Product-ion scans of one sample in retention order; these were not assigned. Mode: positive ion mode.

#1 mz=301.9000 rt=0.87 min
strong (>30%): 222.899 226.894 240.910 250.893 256.884 268.904 278.888
medium (5-30%): 84.960 208.884 236.878 237.909 238.875 254.889 296.899

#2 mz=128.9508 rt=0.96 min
strong (>30%): 86.007 111.968
medium (5-30%): 77.001 86.956 88.953 95.012 97.008
weak (<5%): 70.942 86.964 87.055 95.031 106.963 112.967 120.024

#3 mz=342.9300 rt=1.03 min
strong (>30%): 222.899 240.910 278.888 296.899
medium (5-30%): 84.960 99.987 105.034 117.998 163.076 240.231 247.846 250.893 260.879 268.903

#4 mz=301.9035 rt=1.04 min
strong (>30%): 222.899 226.895 237.908 240.910 250.894 251.924 256.883 278.889
medium (5-30%): 84.960 208.883 236.877 238.874 268.905 296.899

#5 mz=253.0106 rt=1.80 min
strong (>30%): 58.961 99.987 115.964 117.998 136.008 144.961 188.925 211.984 229.928 229.995
medium (5-30%): 154.019 188.968 206.978 211.941

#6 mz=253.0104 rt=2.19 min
strong (>30%): 58.961 99.987 115.964 117.998 136.008 144.961 154.019 188.925 188.969 211.984 229.928 229.995
medium (5-30%): 206.979 211.941

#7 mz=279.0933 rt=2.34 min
strong (>30%): 279.093
medium (5-30%): 149.024 200.919 219.057 228.913
weak (<5%): 80.948 84.960 213.923 218.929 237.909 238.931 251.922 255.877 256.909

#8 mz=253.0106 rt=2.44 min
strong (>30%): 58.961 99.987 115.964 117.998 136.008 144.961 154.019 188.968 211.984 229.928 229.996
medium (5-30%): 188.924 206.979 229.956

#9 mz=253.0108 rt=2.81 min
strong (>30%): 58.961 99.987 115.965 117.998 136.009 144.961 154.019 211.985 229.928 229.995
medium (5-30%): 90.977 116.967 188.969 206.979

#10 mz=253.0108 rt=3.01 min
strong (>30%): 58.961 99.987 115.964 117.997 136.008 144.961 211.985 229.928 229.995
medium (5-30%): 90.977 154.019 188.925 188.969 206.980

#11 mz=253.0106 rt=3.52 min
strong (>30%): 58.961 99.987 115.964 117.998 136.008 144.961 211.985 229.995
medium (5-30%): 90.976 116.002 154.019 188.969 206.979 229.928

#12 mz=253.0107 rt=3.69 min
strong (>30%): 58.961 99.987 115.964 117.998 136.008 144.962 188.968 206.979 211.985 229.996
medium (5-30%): 133.975 134.013 154.019 229.929

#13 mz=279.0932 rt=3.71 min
strong (>30%): 279.093
medium (5-30%): 80.948 149.023 213.923 219.057 228.914
weak (<5%): 57.071 84.960 214.923 237.910 256.909 274.921

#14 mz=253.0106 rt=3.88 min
strong (>30%): 99.987 115.965 117.998 136.008 144.960 154.019 229.996
medium (5-30%): 58.961 97.992 188.926 188.969 206.979 211.985 229.929

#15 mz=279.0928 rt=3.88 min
strong (>30%): 279.093
medium (5-30%): 80.948 84.960 149.023 200.919 214.923 219.058
weak (<5%): 139.889 152.005 164.929 228.914 237.907 255.882 256.940

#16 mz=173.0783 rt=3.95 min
strong (>30%): 72.937 90.948 122.019 148.977 149.941 149.961 150.014 167.972
medium (5-30%): 108.958 130.966 131.930 132.004 139.018 173.079

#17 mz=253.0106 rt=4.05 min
strong (>30%): 58.961 99.987 115.964 117.998 136.008 211.984 229.994
medium (5-30%): 90.976 144.961 154.019 188.924 188.968 206.978 229.928

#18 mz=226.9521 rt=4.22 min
strong (>30%): 84.960 90.977 162.007
medium (5-30%): 117.980 128.951 143.996 146.962 158.964 161.970 163.940 181.950 203.937 208.945 226.955

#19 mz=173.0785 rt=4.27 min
strong (>30%): 72.937 90.948 122.019 148.977 149.941 149.961 150.014 167.972
medium (5-30%): 108.958 130.966 131.930 132.004 139.018 173.079

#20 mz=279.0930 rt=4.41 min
strong (>30%): 279.093
medium (5-30%): 80.948 149.023 200.919 219.058
weak (<5%): 79.060 84.960 213.923 228.915 256.910

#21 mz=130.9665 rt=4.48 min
strong (>30%): 87.004 113.964
medium (5-30%): 72.937 77.999 88.004 88.023 96.009 97.009 122.019 125.961
weak (<5%): 71.930 99.003 107.951 115.964

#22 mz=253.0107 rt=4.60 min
strong (>30%): 99.987 115.964 117.998 136.008 144.961 154.019 211.985 229.995
medium (5-30%): 58.961 90.977 133.975 188.968 206.979 229.929

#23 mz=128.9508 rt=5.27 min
strong (>30%): 86.007 88.953 97.008 111.968
medium (5-30%): 86.956 86.964 95.012 106.963 112.967 120.024
weak (<5%): 77.001 85.007 95.031 124.974

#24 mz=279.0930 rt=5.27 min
strong (>30%): 279.093
medium (5-30%): 80.948 84.960 149.024 219.057
weak (<5%): 53.031 79.946 102.943 200.919 213.924 214.925 228.912 256.910

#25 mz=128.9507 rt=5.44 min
strong (>30%): 86.007 88.953 97.008 111.968
medium (5-30%): 86.956 86.964 95.012 106.963
weak (<5%): 55.055 69.070 83.086 85.007 87.956 120.024

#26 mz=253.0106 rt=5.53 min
strong (>30%): 58.961 99.987 115.964 117.998 136.008 144.962 154.019 211.984 229.928 229.995
medium (5-30%): 90.977 116.002 188.968 206.980

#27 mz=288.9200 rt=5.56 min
strong (>30%): 90.977 158.964 237.908
medium (5-30%): 64.978 84.960 102.874 208.883 220.908 220.935 226.894 238.915 256.940 265.900

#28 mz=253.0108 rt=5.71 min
strong (>30%): 99.987 115.964 117.998 136.008 154.019 211.985 229.995
medium (5-30%): 58.961 116.967 144.961 188.969 206.979 229.930 229.955

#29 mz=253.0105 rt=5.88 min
strong (>30%): 99.987 115.964 117.998 136.008 144.961 154.019 229.995
medium (5-30%): 58.961 90.976 116.966 133.974 188.969 211.984 229.928

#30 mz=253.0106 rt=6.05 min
strong (>30%): 58.961 99.987 115.964 117.998 136.008 144.961 154.019
medium (5-30%): 90.976 116.966 147.104 188.968 206.979 211.985 229.995

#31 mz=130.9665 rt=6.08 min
strong (>30%): 87.004 113.964
medium (5-30%): 72.937 77.999 88.004 88.023 96.009 97.010 122.019 125.961
weak (<5%): 88.953 99.003 107.951 115.964

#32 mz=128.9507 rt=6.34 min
strong (>30%): 86.006 88.953 111.968
medium (5-30%): 77.001 85.007 86.956 86.964 87.956 95.012 97.008 106.963
weak (<5%): 85.040 87.055 95.031

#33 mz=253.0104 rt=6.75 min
strong (>30%): 99.987 115.964 117.998 136.008 211.985
medium (5-30%): 58.961 90.977 133.975 144.961 154.019 188.968 206.979 229.928 229.995

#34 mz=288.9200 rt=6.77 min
strong (>30%): 90.977 158.964 237.909
medium (5-30%): 64.978 84.960 208.884 210.921 220.935 226.896 238.916 264.873 265.902
weak (<5%): 63.034

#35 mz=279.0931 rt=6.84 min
strong (>30%): 219.058 279.093
medium (5-30%): 80.948 149.024
weak (<5%): 54.021 78.886 84.960 164.930 200.919 213.923 214.925 222.836 228.910 256.910

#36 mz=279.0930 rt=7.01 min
strong (>30%): 279.093
medium (5-30%): 80.948 149.024 219.057
weak (<5%): 103.980 158.978 164.930 200.918 253.274 255.880

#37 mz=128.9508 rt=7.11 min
strong (>30%): 86.007 88.953 111.968
medium (5-30%): 85.007 86.956 86.964 87.055 95.012 95.031 97.008 106.963 124.974
weak (<5%): 85.040 87.956

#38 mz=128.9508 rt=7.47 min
strong (>30%): 86.007 88.953 111.968
medium (5-30%): 77.001 85.007 85.040 86.956 86.964 95.012 95.031 97.008 106.963 120.024
weak (<5%): 83.086

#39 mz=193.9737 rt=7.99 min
strong (>30%): 58.066 135.044
medium (5-30%): 116.968 170.973
weak (<5%): 58.961 59.050 99.987 107.049 117.997 141.970 142.978 188.925

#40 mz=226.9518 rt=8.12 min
strong (>30%): 84.960 90.977 91.054 161.970 162.008 163.941
medium (5-30%): 114.956 117.980 128.951 143.997 146.962 158.964 181.951 209.154

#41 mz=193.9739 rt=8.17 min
strong (>30%): 58.066 135.044
medium (5-30%): 58.961 107.049 116.968 170.973
weak (<5%): 111.968 117.998 141.971 142.979 188.925

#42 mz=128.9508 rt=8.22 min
strong (>30%): 86.007 88.953 111.969
medium (5-30%): 85.007 86.956 86.964 97.008 106.963
weak (<5%): 70.066 77.002 83.086 85.040 95.012 95.032

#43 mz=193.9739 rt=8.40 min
strong (>30%): 58.066 135.044
medium (5-30%): 58.961 116.968 170.973
weak (<5%): 59.050 99.987 107.049 117.997 141.971 142.978 188.925

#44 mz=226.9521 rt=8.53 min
strong (>30%): 84.960 90.977 143.997 161.970 162.008 163.940
medium (5-30%): 91.054 105.935 114.956 117.980 128.951 158.964 181.951 186.956

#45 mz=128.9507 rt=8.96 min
strong (>30%): 86.006 88.953 111.968
medium (5-30%): 85.007 85.040 86.956 95.012 95.031 97.008 106.964
weak (<5%): 69.071 70.066 77.001 86.964

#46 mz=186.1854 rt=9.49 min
strong (>30%): 55.935 84.960 90.948 105.935 113.964 116.952 117.960 118.968 119.975 123.945 128.951 163.940 181.951 186.185

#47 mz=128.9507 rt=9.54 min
strong (>30%): 86.006 88.953 111.968
medium (5-30%): 85.007 85.040 86.956 86.964 95.012 95.031 97.008 106.963
weak (<5%): 70.066 77.001 87.055

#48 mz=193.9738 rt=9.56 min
strong (>30%): 58.066 135.044
medium (5-30%): 116.968 170.973
weak (<5%): 58.961 59.074 99.987 107.049 111.968 141.970 142.978

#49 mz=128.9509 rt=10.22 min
strong (>30%): 86.007 88.953 111.969
medium (5-30%): 77.001 85.007 85.040 86.956 86.964 95.012 95.031 97.008 106.963
weak (<5%): 87.092 87.956

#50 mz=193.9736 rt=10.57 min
strong (>30%): 58.066 135.044
medium (5-30%): 116.968 170.973
weak (<5%): 58.961 99.987 107.049 141.970 142.979

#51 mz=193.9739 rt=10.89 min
strong (>30%): 58.066 135.044
medium (5-30%): 116.968 170.973
weak (<5%): 58.961 107.049 141.970 142.978

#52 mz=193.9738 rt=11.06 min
strong (>30%): 58.066 135.044
medium (5-30%): 116.968 170.973
weak (<5%): 58.961 107.049 141.970 142.978

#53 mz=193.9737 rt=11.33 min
strong (>30%): 58.066 135.044
medium (5-30%): 116.968
weak (<5%): 58.961 107.049 141.970 142.978 170.973

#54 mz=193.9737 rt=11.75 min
strong (>30%): 135.044
medium (5-30%): 58.066 116.968
weak (<5%): 58.961 99.987 107.049 141.971 142.978 170.972

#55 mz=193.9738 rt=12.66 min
strong (>30%): 135.044
medium (5-30%): 58.066 116.968
weak (<5%): 58.961 59.073 107.049 141.970 170.973

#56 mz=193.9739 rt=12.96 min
strong (>30%): 58.066 135.044
medium (5-30%): 116.968
weak (<5%): 58.961 107.049 141.970 170.973

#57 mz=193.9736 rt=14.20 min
strong (>30%): 58.066 135.044
medium (5-30%): 116.968
weak (<5%): 58.961 59.050 107.049 170.974

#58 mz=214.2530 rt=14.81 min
strong (>30%): 214.253
medium (5-30%): 84.960 90.948 113.964 128.950 131.930 131.974 149.941 149.961 155.975 158.928 167.972 172.977 176.938

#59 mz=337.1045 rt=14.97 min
strong (>30%): 337.105
medium (5-30%): 55.017 64.965 80.948

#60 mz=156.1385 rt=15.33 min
strong (>30%): 58.066 115.964 156.139
medium (5-30%): 53.940 74.931 74.938 83.049 126.956 133.950 133.975 144.966
weak (<5%): 92.948 113.964 123.966

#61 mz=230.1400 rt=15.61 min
strong (>30%): 230.140
medium (5-30%): 121.973 126.829 165.963 189.113
weak (<5%): 75.059 147.952

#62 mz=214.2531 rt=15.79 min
strong (>30%): 149.961 214.253
medium (5-30%): 90.948 113.964 149.941 155.974 167.972 172.977
weak (<5%): 85.074 111.985 128.950 131.929 155.134 200.837

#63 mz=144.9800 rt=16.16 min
strong (>30%): 121.966
medium (5-30%): 62.929 103.956
weak (<5%): 59.061 81.014 84.960 85.040 116.972 118.967 122.970 144.982

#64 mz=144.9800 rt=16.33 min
strong (>30%): 121.966
medium (5-30%): 62.929 103.956
weak (<5%): 59.061 84.960 85.040 116.972 118.967 122.970 144.982

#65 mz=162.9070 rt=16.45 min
strong (>30%): 105.033 121.017 139.983
medium (5-30%): 84.960 113.964 139.027

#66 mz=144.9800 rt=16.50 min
strong (>30%): 121.966
medium (5-30%): 62.929 103.956
weak (<5%): 59.061 84.960 85.040 116.972 118.967 122.970 144.982

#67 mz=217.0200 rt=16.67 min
strong (>30%): 80.948
medium (5-30%): 90.977 151.941 153.937 176.972
weak (<5%): 116.944 128.951 135.927 185.122 194.983 217.018

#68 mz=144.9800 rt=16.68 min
strong (>30%): 121.966
medium (5-30%): 62.929 85.040 103.956
weak (<5%): 59.061 81.015 84.960 116.972 118.968 122.970 144.982

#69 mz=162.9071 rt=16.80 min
strong (>30%): 105.034 113.964 121.016 139.027
medium (5-30%): 64.064 90.976 117.077 139.983

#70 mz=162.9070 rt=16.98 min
strong (>30%): 105.034 121.016
medium (5-30%): 56.911 60.064 113.964 117.980 139.027 139.982

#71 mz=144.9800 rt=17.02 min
strong (>30%): 121.966
medium (5-30%): 62.929 103.956
weak (<5%): 59.061 84.960 85.040 116.972 118.967 122.970 144.982

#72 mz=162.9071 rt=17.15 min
strong (>30%): 105.033 139.027
medium (5-30%): 63.032 117.980 121.016 139.982

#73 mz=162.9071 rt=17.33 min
strong (>30%): 105.034 121.016 139.027
medium (5-30%): 113.963

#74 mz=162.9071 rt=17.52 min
strong (>30%): 105.034 121.016 139.027
medium (5-30%): 83.071 113.964

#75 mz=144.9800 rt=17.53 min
strong (>30%): 121.966
medium (5-30%): 62.929 103.956
weak (<5%): 59.061 85.040 116.972 118.967 122.970 144.982

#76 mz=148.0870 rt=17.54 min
strong (>30%): 123.964
medium (5-30%): 64.928 105.954 124.968 148.087
weak (<5%): 81.045 105.034 106.905 120.965 121.028 121.966

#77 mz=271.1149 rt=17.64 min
strong (>30%): 271.115
medium (5-30%): 124.087 230.140
weak (<5%): 62.963 84.868

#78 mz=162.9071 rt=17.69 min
strong (>30%): 105.033 121.016 139.027
medium (5-30%): 122.072

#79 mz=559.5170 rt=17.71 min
strong (>30%): 559.518
medium (5-30%): 56.907 59.050 90.977 448.479

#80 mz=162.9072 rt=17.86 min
strong (>30%): 105.034 121.016 139.027
medium (5-30%): 50.927 69.013 116.973 117.980 122.071

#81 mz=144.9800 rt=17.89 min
strong (>30%): 121.966
medium (5-30%): 62.929 103.956
weak (<5%): 59.061 85.040 116.972 118.967 122.970 144.982

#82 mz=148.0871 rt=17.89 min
strong (>30%): 123.965
medium (5-30%): 64.928 105.954 124.968 148.087
weak (<5%): 80.948 105.034 106.905 106.957 120.965

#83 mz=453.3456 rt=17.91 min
strong (>30%): 453.346
medium (5-30%): 89.060
weak (<5%): 69.070 88.048 101.070

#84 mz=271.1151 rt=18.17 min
strong (>30%): 271.115
medium (5-30%): 91.931 148.086 203.119
weak (<5%): 86.895

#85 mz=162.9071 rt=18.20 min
strong (>30%): 105.034 121.016 139.027
medium (5-30%): 90.977 97.064 113.964 116.952

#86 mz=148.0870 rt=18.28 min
strong (>30%): 123.965
medium (5-30%): 64.928 105.954 124.968 148.087
weak (<5%): 105.034 106.957 120.965 121.966

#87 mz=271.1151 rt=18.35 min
strong (>30%): 271.115
medium (5-30%): 135.002
weak (<5%): 75.072 81.069 91.016 114.989 180.126

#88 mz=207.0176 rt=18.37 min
strong (>30%): 84.960 115.964 133.975 165.114
medium (5-30%): 80.948 102.971 124.087 125.986 143.997 148.088 165.992 166.099 184.002
weak (<5%): 83.061

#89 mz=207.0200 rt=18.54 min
strong (>30%): 84.960 115.964 165.114
medium (5-30%): 73.065 80.948 124.087 125.987 133.975 143.997 148.087 184.003 190.098
weak (<5%): 107.061 166.098

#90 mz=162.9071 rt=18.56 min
strong (>30%): 105.033 121.016 139.027
medium (5-30%): 67.881 69.939 90.977

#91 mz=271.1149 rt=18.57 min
strong (>30%): 271.115
medium (5-30%): 151.023
weak (<5%): 51.897

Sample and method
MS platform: Q-Exactive plus
Run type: blank
Project: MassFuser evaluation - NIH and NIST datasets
